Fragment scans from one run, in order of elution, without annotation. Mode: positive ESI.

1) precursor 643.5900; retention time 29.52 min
ions = [
    (626.248, 35),
    (625.346, 100),
    (597.462, 42),
    (583.540, 54),
    (557.339, 33),
    (539.251, 40),
    (517.499, 37),
    (507.574, 49),
    (506.930, 93),
    (449.014, 37)
]

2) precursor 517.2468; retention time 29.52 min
ions = [
    (500.378, 20),
    (499.655, 13),
    (482.350, 11),
    (475.289, 21),
    (474.213, 20),
    (473.292, 100),
    (472.234, 12),
    (395.151, 12),
    (381.711, 12),
    (351.275, 10)
]

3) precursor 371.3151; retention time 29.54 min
ions = [
    (258.956, 100),
    (240.796, 42),
    (146.918, 65),
    (128.957, 65),
    (110.878, 15)
]

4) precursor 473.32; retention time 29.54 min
ions = [
    (431.131, 10),
    (417.171, 100),
    (413.251, 8),
    (361.118, 27)
]

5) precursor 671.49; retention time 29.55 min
ions = [
    (654.406, 9),
    (653.290, 12),
    (602.640, 10),
    (595.423, 9),
    (511.588, 15),
    (471.008, 9),
    (393.360, 75),
    (375.301, 100),
    (319.148, 34),
    (301.183, 35)
]

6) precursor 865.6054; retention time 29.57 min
ions = [
    (847.666, 9),
    (846.451, 9),
    (805.401, 100),
    (804.637, 18),
    (745.422, 13),
    (706.464, 10),
    (591.516, 12),
    (510.364, 8),
    (495.284, 91),
    (393.364, 30)
]

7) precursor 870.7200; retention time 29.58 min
ions = [
    (802.299, 4),
    (614.282, 6),
    (613.411, 100),
    (319.224, 24)
]

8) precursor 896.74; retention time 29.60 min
ions = [
    (639.502, 100),
    (613.424, 60),
    (319.211, 35)
]

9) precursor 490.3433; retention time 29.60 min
ions = [
    (473.181, 100),
    (472.516, 13),
    (430.955, 3),
    (429.299, 3),
    (408.416, 5),
    (365.360, 3),
    (327.371, 4),
    (304.272, 3),
    (278.871, 4)
]

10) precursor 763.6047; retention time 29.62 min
ions = [
    (745.202, 3),
    (703.351, 14),
    (393.204, 100)
]

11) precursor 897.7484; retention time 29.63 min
ions = [
    (642.567, 13),
    (641.457, 100),
    (640.423, 3),
    (615.529, 49),
    (614.339, 7),
    (613.475, 29),
    (599.453, 13),
    (321.246, 30),
    (320.301, 4),
    (319.158, 22)
]

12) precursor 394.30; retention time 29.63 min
ions = [
    (376.335, 9),
    (282.144, 47),
    (281.165, 100)
]

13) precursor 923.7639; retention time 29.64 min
ions = [
    (880.481, 7),
    (863.488, 25),
    (854.418, 13),
    (803.664, 9),
    (651.637, 9),
    (641.767, 10),
    (641.198, 8),
    (640.514, 100),
    (639.491, 58),
    (319.174, 22)
]

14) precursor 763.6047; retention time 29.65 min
ions = [
    (720.588, 6),
    (718.621, 6),
    (704.231, 14),
    (644.623, 11),
    (628.921, 11),
    (604.754, 6),
    (601.394, 10),
    (394.316, 87),
    (393.326, 100),
    (283.261, 10)
]

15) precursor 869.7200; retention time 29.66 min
ions = [
    (809.391, 25),
    (801.561, 29),
    (743.371, 46),
    (729.138, 26),
    (711.569, 27),
    (613.256, 100),
    (551.681, 33),
    (367.202, 26),
    (319.395, 49)
]

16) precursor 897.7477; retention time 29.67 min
ions = [
    (643.396, 10),
    (642.435, 100),
    (641.492, 44),
    (616.403, 45),
    (615.571, 21),
    (614.529, 20),
    (600.593, 9),
    (322.202, 13),
    (321.157, 18),
    (319.105, 21)
]

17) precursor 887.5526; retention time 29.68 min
ions = [
    (818.710, 94),
    (766.762, 36),
    (750.990, 100),
    (750.483, 83),
    (682.531, 44),
    (630.386, 46),
    (629.580, 60),
    (601.764, 35),
    (572.547, 30),
    (517.245, 62)
]

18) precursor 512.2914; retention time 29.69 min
ions = [
    (503.557, 8),
    (495.177, 100),
    (494.220, 13),
    (493.568, 6),
    (466.282, 6),
    (430.279, 12),
    (365.110, 6),
    (353.942, 6),
    (333.945, 5),
    (227.051, 7)
]

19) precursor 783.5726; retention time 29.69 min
ions = [
    (765.487, 43),
    (754.320, 23),
    (723.162, 28),
    (625.404, 40),
    (616.531, 29),
    (527.240, 27),
    (487.153, 29),
    (423.332, 25),
    (413.199, 39),
    (393.426, 100)
]

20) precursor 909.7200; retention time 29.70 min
ions = [
    (891.248, 26),
    (849.402, 72),
    (672.737, 17),
    (653.469, 63),
    (652.410, 19),
    (635.411, 25),
    (626.362, 18),
    (613.587, 100),
    (539.547, 15),
    (432.150, 21)
]

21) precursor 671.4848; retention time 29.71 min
ions = [
    (612.499, 6),
    (604.453, 9),
    (554.251, 4),
    (490.463, 6),
    (394.382, 6),
    (393.441, 6),
    (376.288, 28),
    (375.186, 100),
    (320.096, 10),
    (319.179, 82)
]

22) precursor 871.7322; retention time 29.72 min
ions = [
    (804.122, 10),
    (735.227, 4),
    (720.940, 4),
    (712.340, 7),
    (673.402, 6),
    (668.555, 4),
    (633.473, 5),
    (615.543, 100),
    (614.624, 13),
    (321.217, 22)
]

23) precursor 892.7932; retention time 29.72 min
ions = [
    (847.523, 12),
    (835.636, 6),
    (833.510, 100),
    (773.604, 19),
    (713.751, 7),
    (637.051, 13),
    (619.730, 21),
    (613.385, 10),
    (601.614, 15),
    (577.486, 7)
]

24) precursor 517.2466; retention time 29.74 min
ions = [
    (499.426, 88),
    (498.392, 29),
    (471.300, 30),
    (457.433, 42),
    (449.397, 33),
    (448.747, 100),
    (381.053, 46),
    (293.089, 27),
    (266.270, 42),
    (245.128, 42)
]

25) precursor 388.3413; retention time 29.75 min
ions = [
    (371.254, 100),
    (361.195, 14),
    (359.435, 13),
    (356.377, 22),
    (347.999, 18),
    (331.028, 37),
    (325.994, 24),
    (319.930, 67),
    (318.351, 17),
    (306.130, 17)
]

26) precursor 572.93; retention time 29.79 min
ions = [
    (555.326, 10),
    (554.386, 9),
    (545.279, 3),
    (526.125, 5),
    (447.018, 3),
    (436.900, 10),
    (333.083, 3),
    (318.888, 100),
    (317.906, 22),
    (316.863, 40)
]

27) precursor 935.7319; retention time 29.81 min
ions = [
    (907.901, 17),
    (875.559, 100),
    (866.988, 18),
    (866.439, 21),
    (774.542, 16),
    (755.277, 30),
    (706.610, 17),
    (638.437, 38),
    (637.521, 20),
    (617.736, 19)
]

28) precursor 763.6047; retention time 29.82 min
ions = [
    (747.646, 11),
    (705.338, 100),
    (663.567, 18),
    (659.166, 15),
    (645.360, 51),
    (637.566, 15),
    (606.512, 29),
    (560.638, 11),
    (473.449, 11),
    (420.234, 17)
]

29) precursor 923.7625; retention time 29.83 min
ions = [
    (864.698, 18),
    (864.147, 5),
    (787.969, 13),
    (667.258, 12),
    (641.543, 100),
    (640.596, 11),
    (639.583, 46),
    (627.551, 6),
    (566.067, 5),
    (319.220, 36)
]

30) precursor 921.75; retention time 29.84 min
ions = [
    (892.321, 18),
    (861.905, 45),
    (861.292, 100),
    (812.047, 26),
    (801.729, 17),
    (768.985, 18),
    (645.570, 36),
    (639.632, 45),
    (638.967, 34),
    (491.565, 17)
]

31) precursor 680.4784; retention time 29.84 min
ions = [
    (663.497, 61),
    (662.581, 59),
    (621.253, 100),
    (612.430, 41),
    (562.893, 33),
    (550.575, 48),
    (544.319, 36),
    (499.159, 35),
    (448.064, 40),
    (315.391, 41)
]

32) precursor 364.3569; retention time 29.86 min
ions = [
    (322.366, 16),
    (294.182, 17),
    (282.231, 100),
    (266.309, 9),
    (265.216, 12),
    (247.218, 30),
    (227.838, 13),
    (196.151, 11),
    (182.134, 8),
    (148.993, 10)
]

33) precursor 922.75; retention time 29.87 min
ions = [
    (922.737, 100),
    (904.309, 2),
    (892.254, 2),
    (862.592, 5),
    (861.619, 2),
    (786.683, 2),
    (640.573, 4),
    (639.485, 34),
    (625.627, 2),
    (319.253, 7)
]

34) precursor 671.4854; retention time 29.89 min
ions = [
    (602.697, 5),
    (534.394, 5),
    (508.513, 5),
    (428.493, 5),
    (393.148, 23),
    (375.193, 100),
    (374.387, 6),
    (320.380, 6),
    (319.165, 48),
    (301.070, 8)
]

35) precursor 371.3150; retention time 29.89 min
ions = [
    (355.030, 5),
    (290.304, 4),
    (259.002, 100),
    (254.759, 6),
    (240.851, 33),
    (146.917, 63),
    (128.943, 57),
    (110.994, 15)
]

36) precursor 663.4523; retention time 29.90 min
ions = [
    (645.247, 8),
    (619.417, 4),
    (607.783, 3),
    (607.260, 100),
    (604.398, 4),
    (603.372, 6),
    (551.223, 37),
    (504.805, 4),
    (495.234, 8),
    (406.955, 4)
]

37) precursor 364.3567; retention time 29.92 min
ions = [
    (364.354, 42),
    (294.319, 18),
    (283.198, 28),
    (282.251, 100),
    (266.232, 19),
    (265.195, 21),
    (247.140, 44),
    (224.155, 16),
    (210.140, 18),
    (196.230, 18)
]

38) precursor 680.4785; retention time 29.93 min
ions = [
    (663.533, 95),
    (621.263, 100),
    (603.302, 37),
    (576.122, 60),
    (561.407, 29),
    (545.235, 38),
    (433.373, 36),
    (365.313, 23),
    (266.886, 25),
    (227.223, 19)
]

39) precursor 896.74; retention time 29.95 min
ions = [
    (836.510, 10),
    (776.628, 4),
    (760.504, 5),
    (692.726, 6),
    (639.514, 100),
    (615.500, 4),
    (613.477, 70),
    (599.504, 7),
    (319.300, 40)
]

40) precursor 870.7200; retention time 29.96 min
ions = [
    (801.852, 4),
    (750.349, 5),
    (614.380, 4),
    (613.440, 100),
    (572.386, 3),
    (551.294, 5),
    (319.161, 37)
]

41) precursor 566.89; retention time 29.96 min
ions = [
    (548.658, 3),
    (521.409, 5),
    (507.399, 4),
    (498.753, 23),
    (484.340, 7),
    (457.053, 3),
    (454.835, 3),
    (430.766, 100),
    (400.485, 4),
    (362.804, 6)
]

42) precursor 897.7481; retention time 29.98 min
ions = [
    (642.463, 13),
    (641.477, 100),
    (640.515, 10),
    (616.420, 8),
    (615.508, 31),
    (614.398, 6),
    (613.599, 16),
    (599.545, 8),
    (321.140, 14),
    (319.171, 16)
]

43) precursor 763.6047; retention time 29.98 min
ions = [
    (719.391, 4),
    (703.371, 30),
    (695.852, 8),
    (695.060, 7),
    (643.374, 5),
    (629.232, 4),
    (626.804, 17),
    (625.318, 4),
    (547.260, 6),
    (393.286, 100)
]

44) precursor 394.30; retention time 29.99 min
ions = [
    (394.298, 100),
    (376.128, 6),
    (367.403, 3),
    (366.308, 7),
    (323.144, 3),
    (322.261, 3),
    (312.295, 10),
    (297.170, 3),
    (282.066, 32),
    (281.153, 71)
]

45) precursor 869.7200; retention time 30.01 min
ions = [
    (851.240, 39),
    (822.758, 55),
    (811.114, 57),
    (809.347, 87),
    (753.240, 50),
    (733.130, 100),
    (613.722, 84),
    (613.211, 93),
    (594.326, 48),
    (509.396, 72)
]

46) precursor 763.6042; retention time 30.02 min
ions = [
    (720.332, 33),
    (704.252, 67),
    (700.454, 51),
    (695.769, 20),
    (644.146, 19),
    (605.111, 40),
    (603.503, 19),
    (595.411, 21),
    (565.283, 19),
    (393.358, 100)
]

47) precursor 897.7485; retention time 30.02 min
ions = [
    (643.378, 19),
    (642.408, 100),
    (641.500, 69),
    (616.441, 34),
    (615.374, 24),
    (614.406, 17),
    (600.490, 23),
    (322.243, 21),
    (321.218, 24),
    (319.241, 35)
]

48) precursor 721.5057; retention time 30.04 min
ions = [
    (703.493, 17),
    (702.508, 12),
    (691.936, 19),
    (661.412, 100),
    (652.799, 20),
    (601.430, 20),
    (584.693, 24),
    (543.333, 18),
    (383.339, 17),
    (335.069, 19)
]

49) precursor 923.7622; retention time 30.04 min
ions = [
    (865.933, 18),
    (788.602, 11),
    (655.837, 11),
    (642.605, 100),
    (641.570, 69),
    (640.671, 63),
    (639.484, 27),
    (626.305, 11),
    (522.887, 14),
    (319.336, 18)
]

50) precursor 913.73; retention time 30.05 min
ions = [
    (844.415, 18),
    (656.527, 100),
    (655.693, 23),
    (630.584, 17),
    (616.465, 61),
    (615.631, 55),
    (614.509, 33),
    (613.614, 33),
    (592.888, 16),
    (319.181, 18)
]

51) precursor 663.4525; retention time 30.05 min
ions = [
    (608.276, 100),
    (607.217, 49),
    (552.121, 33),
    (551.160, 27),
    (496.383, 4)
]

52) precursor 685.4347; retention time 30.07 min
ions = [
    (655.297, 55),
    (650.761, 56),
    (628.556, 77),
    (604.558, 100),
    (550.914, 80),
    (519.879, 58),
    (501.543, 84),
    (498.411, 90),
    (413.291, 59),
    (319.399, 63)
]

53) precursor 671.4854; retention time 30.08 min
ions = [
    (654.456, 20),
    (546.956, 9),
    (536.481, 7),
    (394.218, 15),
    (389.301, 6),
    (376.440, 7),
    (375.250, 94),
    (371.333, 7),
    (320.136, 10),
    (319.124, 100)
]

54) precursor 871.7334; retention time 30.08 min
ions = [
    (767.390, 4),
    (735.701, 5),
    (673.498, 4),
    (658.414, 5),
    (616.345, 8),
    (615.518, 100),
    (614.789, 22),
    (589.433, 4),
    (321.353, 24),
    (319.378, 9)
]

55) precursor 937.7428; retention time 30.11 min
ions = [
    (920.097, 6),
    (878.686, 11),
    (655.386, 49),
    (654.400, 16),
    (653.258, 16),
    (642.072, 8),
    (641.477, 100),
    (640.616, 16),
    (639.531, 54),
    (585.629, 6)
]

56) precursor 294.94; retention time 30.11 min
ions = [
    (277.094, 5),
    (253.995, 5),
    (226.845, 100),
    (158.968, 6)
]

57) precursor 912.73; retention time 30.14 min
ions = [
    (894.264, 5),
    (854.797, 6),
    (853.582, 5),
    (776.069, 6),
    (685.470, 8),
    (655.546, 100),
    (639.470, 8),
    (615.562, 81),
    (613.396, 62),
    (319.382, 7)
]

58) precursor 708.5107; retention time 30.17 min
ions = [
    (690.639, 3),
    (663.959, 5),
    (663.289, 100),
    (662.768, 13),
    (648.517, 18),
    (640.681, 4),
    (607.193, 17),
    (572.601, 5),
    (566.549, 3),
    (532.400, 4)
]

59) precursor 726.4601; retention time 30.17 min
ions = [
    (708.267, 100),
    (666.749, 36),
    (658.749, 38),
    (644.416, 49),
    (600.498, 23),
    (590.558, 38),
    (589.998, 48),
    (553.507, 26),
    (432.084, 56),
    (360.179, 26)
]

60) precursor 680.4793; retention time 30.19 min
ions = [
    (663.403, 100),
    (661.695, 10),
    (652.663, 8),
    (621.403, 24),
    (620.380, 13),
    (597.121, 10),
    (565.019, 9),
    (544.588, 11),
    (497.442, 9),
    (256.305, 9)
]

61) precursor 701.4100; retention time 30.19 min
ions = [
    (683.556, 100),
    (655.719, 32),
    (654.744, 29),
    (633.225, 93),
    (619.610, 53),
    (584.838, 40),
    (575.400, 29),
    (529.225, 34),
    (491.301, 50),
    (464.137, 30)
]

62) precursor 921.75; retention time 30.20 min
ions = [
    (903.449, 10),
    (885.061, 18),
    (861.580, 100),
    (860.898, 14),
    (801.597, 33),
    (769.209, 10),
    (741.363, 10),
    (698.829, 15),
    (638.898, 18),
    (430.476, 30)
]

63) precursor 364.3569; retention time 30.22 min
ions = [
    (308.373, 11),
    (294.223, 12),
    (282.272, 100),
    (280.344, 16),
    (266.227, 16),
    (265.143, 19),
    (247.312, 29),
    (238.229, 13),
    (224.195, 12),
    (210.215, 14)
]

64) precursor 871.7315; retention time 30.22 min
ions = [
    (811.379, 6),
    (789.780, 11),
    (782.901, 8),
    (734.660, 11),
    (615.291, 29),
    (614.476, 100),
    (613.633, 23),
    (555.579, 5),
    (320.391, 8),
    (319.220, 21)
]

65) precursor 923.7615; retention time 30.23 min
ions = [
    (886.864, 9),
    (864.475, 9),
    (788.661, 10),
    (778.573, 7),
    (667.626, 7),
    (641.459, 100),
    (640.563, 14),
    (639.508, 64),
    (627.533, 11),
    (319.243, 25)
]

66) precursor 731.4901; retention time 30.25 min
ions = [
    (694.890, 60),
    (684.966, 44),
    (671.263, 74),
    (663.498, 100),
    (659.474, 34),
    (615.086, 45),
    (544.901, 30),
    (475.398, 67),
    (443.295, 46),
    (435.044, 40)
]

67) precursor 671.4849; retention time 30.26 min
ions = [
    (653.170, 26),
    (624.738, 9),
    (602.710, 23),
    (588.417, 13),
    (469.222, 7),
    (393.322, 25),
    (375.213, 100),
    (357.176, 12),
    (333.280, 7),
    (319.125, 36)
]

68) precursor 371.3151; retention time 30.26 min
ions = [
    (355.048, 11),
    (353.310, 7),
    (343.248, 3),
    (329.222, 4),
    (258.952, 100),
    (254.739, 6),
    (241.293, 7),
    (146.905, 75),
    (128.978, 60),
    (111.045, 8)
]

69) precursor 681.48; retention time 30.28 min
ions = [
    (679.942, 40),
    (664.899, 24),
    (664.263, 90),
    (663.579, 34),
    (652.832, 26),
    (621.506, 100),
    (620.494, 54),
    (514.008, 23),
    (508.477, 24),
    (475.347, 25)
]

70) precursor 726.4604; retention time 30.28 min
ions = [
    (710.026, 25),
    (667.421, 100),
    (665.182, 13),
    (590.819, 38),
    (559.156, 20),
    (485.204, 55),
    (473.121, 16),
    (448.739, 15),
    (442.230, 16),
    (356.828, 23)
]

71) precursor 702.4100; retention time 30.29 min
ions = [
    (684.355, 76),
    (683.774, 44),
    (634.578, 31),
    (619.249, 51),
    (618.293, 25),
    (566.925, 100),
    (524.182, 36),
    (498.512, 48),
    (495.146, 24),
    (430.460, 33)
]

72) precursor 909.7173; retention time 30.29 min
ions = [
    (842.748, 20),
    (696.744, 13),
    (655.404, 30),
    (654.451, 64),
    (653.435, 20),
    (640.852, 17),
    (638.971, 19),
    (615.543, 69),
    (614.519, 100),
    (613.557, 73)
]

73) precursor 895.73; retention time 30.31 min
ions = [
    (835.542, 87),
    (815.196, 44),
    (787.585, 47),
    (779.497, 36),
    (758.782, 100),
    (723.322, 64),
    (614.738, 54),
    (613.428, 36),
    (489.200, 36)
]

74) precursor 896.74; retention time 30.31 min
ions = [
    (851.340, 4),
    (760.682, 8),
    (639.470, 100),
    (615.889, 4),
    (613.480, 62),
    (319.312, 42)
]

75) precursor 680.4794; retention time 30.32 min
ions = [
    (664.899, 86),
    (623.419, 95),
    (614.727, 80),
    (614.001, 67),
    (600.452, 88),
    (546.903, 100),
    (546.349, 43),
    (494.310, 45),
    (428.129, 53),
    (410.684, 64)
]

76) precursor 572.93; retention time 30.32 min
ions = [
    (504.562, 4),
    (437.196, 5),
    (359.404, 3),
    (318.900, 100),
    (317.929, 18),
    (316.846, 38)
]

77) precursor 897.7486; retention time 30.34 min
ions = [
    (830.133, 3),
    (642.479, 13),
    (641.460, 100),
    (616.595, 9),
    (615.458, 31),
    (613.735, 13),
    (613.149, 5),
    (599.530, 7),
    (321.161, 27),
    (319.219, 21)
]

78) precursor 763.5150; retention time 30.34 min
ions = [
    (724.662, 29),
    (703.532, 97),
    (662.315, 31),
    (657.131, 32),
    (656.484, 100),
    (643.285, 32),
    (626.815, 31),
    (604.561, 78),
    (531.306, 41),
    (393.335, 80)
]

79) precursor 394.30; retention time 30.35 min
ions = [
    (376.224, 12),
    (359.247, 24),
    (326.189, 9),
    (312.237, 53),
    (296.105, 23),
    (281.962, 71),
    (281.127, 100),
    (225.924, 9),
    (216.241, 20),
    (147.834, 14)
]

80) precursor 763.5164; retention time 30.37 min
ions = [
    (711.389, 48),
    (710.586, 43),
    (705.302, 48),
    (704.462, 100),
    (691.601, 20),
    (679.616, 37),
    (655.580, 54),
    (627.875, 20),
    (603.098, 68),
    (513.330, 21)
]

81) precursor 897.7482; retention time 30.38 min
ions = [
    (642.439, 100),
    (641.527, 37),
    (616.401, 47),
    (615.533, 17),
    (614.404, 31),
    (599.640, 10),
    (322.327, 12),
    (321.234, 15),
    (320.253, 8),
    (319.075, 12)
]

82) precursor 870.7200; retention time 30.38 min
ions = [
    (786.735, 4),
    (734.502, 8),
    (733.740, 3),
    (614.524, 6),
    (613.483, 100),
    (319.176, 38)
]

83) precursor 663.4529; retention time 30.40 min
ions = [
    (608.262, 100),
    (607.288, 38),
    (552.222, 40),
    (551.210, 19),
    (496.264, 4)
]

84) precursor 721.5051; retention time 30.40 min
ions = [
    (663.992, 23),
    (663.227, 48),
    (661.603, 100),
    (661.048, 47),
    (652.855, 72),
    (639.333, 27),
    (601.104, 31),
    (584.939, 47),
    (516.829, 25),
    (448.703, 42)
]

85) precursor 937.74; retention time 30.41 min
ions = [
    (877.337, 70),
    (768.633, 16),
    (655.564, 18),
    (654.528, 19),
    (641.560, 23),
    (640.525, 59),
    (639.973, 26),
    (639.449, 100),
    (636.048, 15),
    (624.933, 14)
]

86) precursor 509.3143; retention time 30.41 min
ions = [
    (491.489, 63),
    (490.909, 60),
    (474.083, 39),
    (467.171, 41),
    (451.145, 47),
    (449.215, 42),
    (441.188, 100),
    (421.252, 48),
    (392.983, 70),
    (381.116, 51)
]

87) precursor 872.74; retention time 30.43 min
ions = [
    (854.693, 10),
    (794.227, 5),
    (699.057, 5),
    (616.273, 16),
    (615.462, 100),
    (614.516, 8),
    (600.393, 5),
    (588.416, 8),
    (322.284, 5),
    (321.143, 40)
]

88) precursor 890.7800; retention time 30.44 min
ions = [
    (873.669, 29),
    (869.720, 100),
    (830.602, 59),
    (796.043, 64),
    (754.700, 33),
    (712.346, 61),
    (695.986, 34),
    (665.139, 15),
    (633.553, 51),
    (563.849, 55)
]

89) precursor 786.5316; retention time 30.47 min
ions = [
    (768.479, 31),
    (726.971, 35),
    (718.536, 100),
    (663.222, 33),
    (650.585, 60),
    (650.034, 67),
    (625.145, 27),
    (589.633, 27),
    (582.745, 62),
    (503.415, 32)
]

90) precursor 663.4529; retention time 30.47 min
ions = [
    (609.226, 100),
    (608.229, 62),
    (607.380, 4),
    (605.420, 13),
    (553.181, 37),
    (552.458, 17),
    (551.946, 6),
    (545.445, 4),
    (496.211, 7),
    (353.125, 5)
]

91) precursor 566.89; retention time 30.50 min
ions = [
    (549.261, 6),
    (507.304, 5),
    (506.098, 6),
    (498.890, 26),
    (430.766, 100),
    (430.230, 12),
    (429.264, 7),
    (399.344, 4),
    (385.053, 5),
    (362.747, 13)
]

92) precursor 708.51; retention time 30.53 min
ions = [
    (667.660, 3),
    (663.261, 100),
    (648.430, 4),
    (607.276, 21),
    (572.650, 3)
]

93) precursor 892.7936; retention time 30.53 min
ions = [
    (884.797, 100),
    (875.210, 27),
    (832.458, 77),
    (748.476, 23),
    (691.653, 10),
    (687.974, 26),
    (635.162, 26),
    (601.428, 11),
    (521.714, 15),
    (472.740, 10)
]

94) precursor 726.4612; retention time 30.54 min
ions = [
    (695.856, 49),
    (667.149, 52),
    (666.241, 41),
    (644.390, 64),
    (643.527, 37),
    (606.175, 36),
    (460.893, 31),
    (454.881, 51),
    (449.151, 46),
    (431.179, 100)
]

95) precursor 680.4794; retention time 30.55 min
ions = [
    (663.398, 100),
    (662.342, 9),
    (621.272, 19),
    (620.229, 15),
    (619.352, 9),
    (523.300, 7),
    (517.197, 8),
    (500.390, 8),
    (430.232, 7),
    (369.237, 7)
]

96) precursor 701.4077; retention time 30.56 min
ions = [
    (683.454, 100),
    (657.560, 55),
    (656.206, 22),
    (632.956, 37),
    (617.223, 22),
    (583.532, 23),
    (569.328, 23),
    (565.193, 29),
    (554.495, 21),
    (385.162, 31)
]

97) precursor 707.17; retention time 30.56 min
ions = [
    (663.315, 100),
    (659.215, 12),
    (649.158, 12),
    (647.506, 32),
    (607.320, 10),
    (517.117, 8),
    (480.142, 8),
    (447.971, 8),
    (397.405, 8),
    (249.183, 10)
]

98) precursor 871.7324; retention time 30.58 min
ions = [
    (809.423, 16),
    (802.969, 21),
    (799.627, 17),
    (734.729, 36),
    (663.463, 15),
    (615.430, 68),
    (614.887, 23),
    (614.382, 100),
    (613.427, 61),
    (587.400, 24)
]

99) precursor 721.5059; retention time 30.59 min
ions = [
    (664.720, 41),
    (662.419, 100),
    (661.533, 12),
    (604.824, 35),
    (596.117, 14),
    (595.397, 22),
    (581.628, 25),
    (555.354, 31),
    (526.583, 15),
    (319.194, 19)
]

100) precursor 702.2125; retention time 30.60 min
ions = [
    (643.337, 7),
    (634.715, 41),
    (567.342, 7),
    (566.682, 100),
    (446.142, 10),
    (431.103, 10),
    (430.464, 23),
    (371.795, 7),
    (362.910, 7),
    (356.243, 9)
]

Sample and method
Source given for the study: sea water
Acquired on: TSQ Vantage (Thermo Scientific)
This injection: material: surface seawater; method: reverse phase LC, TSQ Vantage SRM, ESI; setting: coastal bay, surface water
Dataset: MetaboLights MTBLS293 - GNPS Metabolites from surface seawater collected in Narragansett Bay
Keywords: sea water
